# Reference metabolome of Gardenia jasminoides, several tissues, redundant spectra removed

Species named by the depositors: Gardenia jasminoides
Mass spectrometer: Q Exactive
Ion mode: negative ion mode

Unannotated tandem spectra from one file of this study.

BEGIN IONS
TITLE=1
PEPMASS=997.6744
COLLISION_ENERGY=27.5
997.6749 100
487.3426 85
96.9601 13
488.3466 6
469.3327 4
457.3309 2
461.3050 1
79.9574 1
505.2943 1
209.1176 1
191.0570 1
END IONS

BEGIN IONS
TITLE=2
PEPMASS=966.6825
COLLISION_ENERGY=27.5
471.3481 100
480.3096 14
255.2330 10
966.6882 10
472.3516 8
453.3374 4
96.9602 2
78.9591 2
393.3175 1
END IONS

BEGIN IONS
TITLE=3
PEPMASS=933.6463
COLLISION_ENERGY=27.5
487.3429 100
445.2959 43
488.3466 8
446.2989 3
END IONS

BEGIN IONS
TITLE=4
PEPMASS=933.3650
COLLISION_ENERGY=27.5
96.9602 100
79.9574 4
END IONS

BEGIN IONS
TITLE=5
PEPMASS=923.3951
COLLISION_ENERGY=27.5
96.9601 100
79.9574 4
END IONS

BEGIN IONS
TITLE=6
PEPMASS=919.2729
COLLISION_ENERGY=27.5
191.0560 100
353.0875 19
85.0295 6
93.0346 2
192.0595 2
161.0244 2
127.0401 2
87.0088 1
135.0452 1
173.0453 1
179.0349 1
END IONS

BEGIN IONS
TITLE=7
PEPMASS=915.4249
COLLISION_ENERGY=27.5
463.0882 100
300.0275 55
271.0248 41
301.0342 17
191.0561 9
243.0298 9
464.0913 9
255.0298 6
151.0038 4
272.0298 4
254.0223 4
226.0273 3
178.9987 3
465.0935 3
302.0360 3
93.0346 2
227.0347 2
163.0036 1
END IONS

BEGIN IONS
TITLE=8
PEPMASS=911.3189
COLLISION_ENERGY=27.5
447.0928 100
284.0325 42
255.0297 37
227.0348 28
285.0396 9
448.0962 6
256.0363 4
191.0563 2
151.0037 1
228.0381 1
327.0496 1
463.0847 1
END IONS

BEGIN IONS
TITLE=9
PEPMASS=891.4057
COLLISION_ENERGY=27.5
96.9601 100
79.9574 3
END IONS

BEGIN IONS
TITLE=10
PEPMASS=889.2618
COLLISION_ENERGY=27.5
191.0561 100
353.0878 18
85.0296 5
93.0347 2
192.0595 2
161.0246 2
127.0401 1
173.0455 1
135.0454 1
END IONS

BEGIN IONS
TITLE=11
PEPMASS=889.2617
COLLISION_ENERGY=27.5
191.0560 100
353.0873 18
85.0294 6
192.0594 2
93.0346 2
127.0401 2
161.0242 2
87.0086 1
173.0454 1
END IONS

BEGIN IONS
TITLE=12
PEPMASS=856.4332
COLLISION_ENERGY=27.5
61.9883 100
793.4376 48
794.4413 9
99.0088 4
85.0295 3
71.0138 3
75.0087 2
113.0247 1
END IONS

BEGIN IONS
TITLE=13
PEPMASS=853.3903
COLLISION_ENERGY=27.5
96.9601 100
79.9574 4
61.9883 2
78.9591 1
END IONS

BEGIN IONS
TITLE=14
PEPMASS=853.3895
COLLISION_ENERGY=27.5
96.9601 100
79.9574 4
61.9883 2
78.9589 1
80.9651 1
END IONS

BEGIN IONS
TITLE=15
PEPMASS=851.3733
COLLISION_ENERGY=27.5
96.9602 100
61.9883 7
79.9575 4
209.1182 2
71.0138 1
78.9591 1
END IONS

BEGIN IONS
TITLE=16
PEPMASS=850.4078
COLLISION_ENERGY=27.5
61.9883 100
96.9601 1
END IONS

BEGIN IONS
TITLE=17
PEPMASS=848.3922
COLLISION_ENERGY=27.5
61.9883 100
96.9601 3
END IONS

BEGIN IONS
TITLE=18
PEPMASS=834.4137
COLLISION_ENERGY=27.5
61.9883 100
END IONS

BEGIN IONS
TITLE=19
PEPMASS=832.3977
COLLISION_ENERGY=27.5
61.9883 100
315.2541 2
59.0137 1
END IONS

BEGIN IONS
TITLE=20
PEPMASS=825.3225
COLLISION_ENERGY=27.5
307.0857 100
96.9602 66
227.1290 19
59.0138 18
308.0890 5
191.0560 3
79.9572 1
167.1073 1
228.1334 1
END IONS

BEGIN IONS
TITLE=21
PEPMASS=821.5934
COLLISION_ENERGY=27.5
469.3319 100
96.9601 45
111.0087 19
470.3357 12
451.3189 6
61.9883 5
407.3314 4
79.9573 3
173.0084 3
94.9804 2
80.9651 2
97.0660 2
423.3273 2
803.3777 2
185.0234 1
670.9503 1
131.0140 1
191.0554 1
END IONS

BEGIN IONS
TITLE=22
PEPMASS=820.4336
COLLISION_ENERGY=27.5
61.9883 100
111.0088 7
80.9651 2
173.0093 1
END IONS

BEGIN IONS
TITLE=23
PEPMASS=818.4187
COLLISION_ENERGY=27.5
61.9883 100
END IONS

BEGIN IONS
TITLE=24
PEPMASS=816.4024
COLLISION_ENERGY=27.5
61.9883 100
END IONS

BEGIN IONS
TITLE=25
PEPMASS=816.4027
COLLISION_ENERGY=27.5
61.9883 100
80.9651 2
END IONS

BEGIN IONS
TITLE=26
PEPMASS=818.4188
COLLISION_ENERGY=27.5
61.9883 100
END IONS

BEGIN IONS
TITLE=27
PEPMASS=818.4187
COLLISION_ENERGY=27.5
61.9883 100
111.0088 1
END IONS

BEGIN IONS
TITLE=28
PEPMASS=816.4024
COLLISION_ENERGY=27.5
61.9883 100
59.0138 2
141.0171 1
80.9651 1
END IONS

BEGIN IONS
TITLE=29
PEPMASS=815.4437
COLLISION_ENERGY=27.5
61.9883 100
311.2225 26
207.1025 26
209.1182 23
80.9651 16
755.4222 12
225.1133 9
109.0659 8
253.0925 8
293.2124 6
163.1126 6
59.0138 5
71.0138 5
211.1346 5
309.2068 4
101.0246 4
225.0076 4
94.9808 3
END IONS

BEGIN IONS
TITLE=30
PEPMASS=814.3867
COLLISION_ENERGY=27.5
61.9883 100
80.9651 1
END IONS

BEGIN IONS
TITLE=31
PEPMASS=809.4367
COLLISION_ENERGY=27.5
80.9652 100
809.4360 96
225.0075 29
79.9574 28
94.9809 20
164.9863 16
71.0138 11
791.4269 8
152.9863 8
148.9915 8
78.9859 7
134.9760 6
122.9757 5
206.9970 5
125.0247 4
106.9810 4
87.0088 4
101.0243 3
END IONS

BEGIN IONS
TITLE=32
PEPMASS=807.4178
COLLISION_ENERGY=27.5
111.0089 100
173.0092 19
87.0089 5
807.4171 4
67.0189 4
112.0123 2
57.0345 1
END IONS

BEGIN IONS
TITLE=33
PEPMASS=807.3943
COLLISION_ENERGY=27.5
111.0088 100
209.1181 29
807.3935 21
173.0090 17
325.2021 14
327.2173 8
227.1284 8
253.0929 8
771.4204 6
96.9603 6
87.0089 5
207.1024 5
67.0189 4
235.0825 3
197.1186 3
225.1133 3
116.9287 3
211.1342 3
END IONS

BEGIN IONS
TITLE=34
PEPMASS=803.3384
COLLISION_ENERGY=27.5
96.9602 100
79.9574 4
END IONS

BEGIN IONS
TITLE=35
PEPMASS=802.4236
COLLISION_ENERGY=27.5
61.9883 100
111.0088 12
173.0092 2
END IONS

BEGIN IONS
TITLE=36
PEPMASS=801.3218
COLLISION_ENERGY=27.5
96.9601 100
79.9574 4
191.0559 1
209.1184 1
61.9883 1
211.1338 1
END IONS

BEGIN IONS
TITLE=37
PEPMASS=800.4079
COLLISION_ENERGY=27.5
61.9883 100
209.1185 2
293.2117 1
END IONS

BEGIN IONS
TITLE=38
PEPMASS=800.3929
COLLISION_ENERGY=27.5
61.9883 100
96.9601 4
191.0564 2
END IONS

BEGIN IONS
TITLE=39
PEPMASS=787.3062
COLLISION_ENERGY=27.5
96.9602 100
79.9574 3
END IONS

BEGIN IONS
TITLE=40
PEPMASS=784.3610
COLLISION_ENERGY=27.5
61.9883 100
96.9601 12
191.0560 1
END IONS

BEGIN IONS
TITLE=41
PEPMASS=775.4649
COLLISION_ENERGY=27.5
96.9602 100
79.9574 3
END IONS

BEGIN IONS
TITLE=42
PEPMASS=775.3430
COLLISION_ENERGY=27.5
96.9602 100
79.9574 3
78.9591 1
END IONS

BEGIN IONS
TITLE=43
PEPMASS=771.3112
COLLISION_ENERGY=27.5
96.9601 100
79.9574 3
END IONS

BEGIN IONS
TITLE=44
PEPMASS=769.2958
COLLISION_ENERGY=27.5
96.9601 100
79.9574 4
61.9884 1
END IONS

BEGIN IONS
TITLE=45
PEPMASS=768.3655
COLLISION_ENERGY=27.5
61.9883 100
END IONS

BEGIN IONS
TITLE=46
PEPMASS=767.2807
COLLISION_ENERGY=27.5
96.9601 100
79.9574 3
93.0346 2
61.9883 2
449.1448 2
191.0561 1
173.0454 1
END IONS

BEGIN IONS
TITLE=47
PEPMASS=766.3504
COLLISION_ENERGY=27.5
61.9883 100
END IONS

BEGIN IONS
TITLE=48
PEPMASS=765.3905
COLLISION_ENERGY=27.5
209.1182 100
227.1288 15
111.0089 12
210.1216 7
61.9883 5
253.0924 4
445.2069 4
83.0502 4
163.1130 3
71.0138 3
59.0138 2
165.1281 2
96.9600 2
235.0831 2
113.0244 2
173.0090 2
101.0243 1
191.0560 1
END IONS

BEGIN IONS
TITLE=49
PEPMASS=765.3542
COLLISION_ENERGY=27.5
88.9881 100
60.9931 17
89.0244 12
88.0041 3
397.1363 1
87.0088 1
89.9915 1
END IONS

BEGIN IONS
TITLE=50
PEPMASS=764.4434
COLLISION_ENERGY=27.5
61.9883 100
80.9652 5
225.0074 2
94.9809 1
END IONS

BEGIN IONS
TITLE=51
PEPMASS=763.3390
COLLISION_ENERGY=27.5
88.9881 100
60.9931 17
209.1182 4
89.0244 3
89.9916 1
191.0560 1
END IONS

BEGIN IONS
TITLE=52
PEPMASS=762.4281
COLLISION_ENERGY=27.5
61.9883 100
END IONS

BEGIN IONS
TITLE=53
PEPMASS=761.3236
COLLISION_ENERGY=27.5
88.9881 100
60.9931 17
96.9602 11
89.0244 5
209.1186 1
88.0041 1
191.0565 1
END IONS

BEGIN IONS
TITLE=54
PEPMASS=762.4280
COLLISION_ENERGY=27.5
61.9883 100
80.9651 3
225.0073 1
END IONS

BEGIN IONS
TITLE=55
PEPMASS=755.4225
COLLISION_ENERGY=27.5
209.1182 100
309.2071 52
291.1966 21
197.1183 19
253.0928 15
227.1289 14
210.1216 6
59.0137 5
310.2108 5
445.2953 5
83.0502 4
165.1283 4
211.1339 4
163.1128 4
111.0815 4
71.0139 4
101.0245 3
235.0822 3
END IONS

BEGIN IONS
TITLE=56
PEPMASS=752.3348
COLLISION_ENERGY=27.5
61.9883 100
80.9651 6
79.9574 5
191.0562 3
735.2906 2
225.0075 2
71.0138 1
209.1189 1
94.9810 1
END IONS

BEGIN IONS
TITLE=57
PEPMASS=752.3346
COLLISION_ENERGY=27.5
61.9883 100
END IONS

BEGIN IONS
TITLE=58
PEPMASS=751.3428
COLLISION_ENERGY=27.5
96.9601 100
79.9574 3
78.9591 1
END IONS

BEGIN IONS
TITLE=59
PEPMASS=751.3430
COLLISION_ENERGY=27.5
96.9602 100
79.9574 3
78.9590 1
191.0563 1
END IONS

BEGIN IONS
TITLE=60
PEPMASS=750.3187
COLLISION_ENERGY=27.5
61.9883 100
END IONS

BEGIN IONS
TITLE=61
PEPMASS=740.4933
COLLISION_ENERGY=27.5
61.9883 100
740.4923 2
191.0560 1
680.5057 1
END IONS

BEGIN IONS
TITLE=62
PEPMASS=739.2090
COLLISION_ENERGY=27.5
191.0561 100
337.0928 19
85.0294 7
135.0452 5
93.0346 5
739.2080 4
192.0597 4
179.0352 2
96.9600 2
161.0244 2
87.0087 2
547.1438 2
59.0137 2
127.0403 2
338.0966 2
173.0458 1
111.0449 1
163.0398 1
END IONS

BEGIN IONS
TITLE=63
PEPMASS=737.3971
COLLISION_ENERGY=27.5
209.1183 100
61.9883 47
227.1290 14
191.0562 9
59.0138 6
210.1219 5
253.0930 5
83.0503 4
163.1130 4
445.2074 3
71.0139 3
175.0403 3
80.9652 2
85.0296 2
101.0243 2
160.0164 2
173.0461 2
225.1127 2
END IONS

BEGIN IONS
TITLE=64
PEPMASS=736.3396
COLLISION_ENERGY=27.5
61.9883 100
END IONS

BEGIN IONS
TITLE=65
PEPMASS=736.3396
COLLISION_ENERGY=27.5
61.9883 100
191.0562 1
END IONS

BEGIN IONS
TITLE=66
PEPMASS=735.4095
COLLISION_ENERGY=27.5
255.2331 100
207.1027 47
699.4315 45
735.4066 20
225.1130 15
700.4352 14
491.3202 11
235.0818 8
256.2351 8
109.0659 8
61.9883 7
253.0936 7
163.1132 5
189.0921 4
208.1046 4
78.9587 4
443.1959 4
101.9858 4
END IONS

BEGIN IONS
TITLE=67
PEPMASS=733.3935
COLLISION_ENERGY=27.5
455.3533 100
253.2172 100
207.1025 49
697.4127 46
277.2175 33
733.3967 15
253.0936 15
235.0818 14
254.2202 12
225.1131 10
280.0110 9
563.9474 8
64.0131 8
END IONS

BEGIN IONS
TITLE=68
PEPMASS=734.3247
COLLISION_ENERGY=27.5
61.9883 100
209.1186 2
END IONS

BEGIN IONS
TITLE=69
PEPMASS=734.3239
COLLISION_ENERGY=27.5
61.9883 100
69.2763 1
END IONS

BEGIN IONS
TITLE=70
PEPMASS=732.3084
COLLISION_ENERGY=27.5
61.9883 100
209.1183 2
END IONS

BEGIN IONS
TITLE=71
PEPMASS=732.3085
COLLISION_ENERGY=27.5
61.9883 100
END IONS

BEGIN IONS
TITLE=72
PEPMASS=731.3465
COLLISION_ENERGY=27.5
96.9601 100
79.9575 4
78.9590 2
134.8947 1
END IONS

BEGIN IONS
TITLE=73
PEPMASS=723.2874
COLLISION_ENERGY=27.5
191.0562 100
337.0930 28
85.0295 6
96.9602 6
192.0596 4
93.0347 4
338.0959 2
173.0452 2
161.0243 2
87.0088 2
59.0138 1
163.0403 1
127.0403 1
101.0243 1
145.0297 1
END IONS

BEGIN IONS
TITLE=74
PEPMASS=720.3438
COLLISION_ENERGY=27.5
61.9883 100
628.3586 1
59.0138 1
END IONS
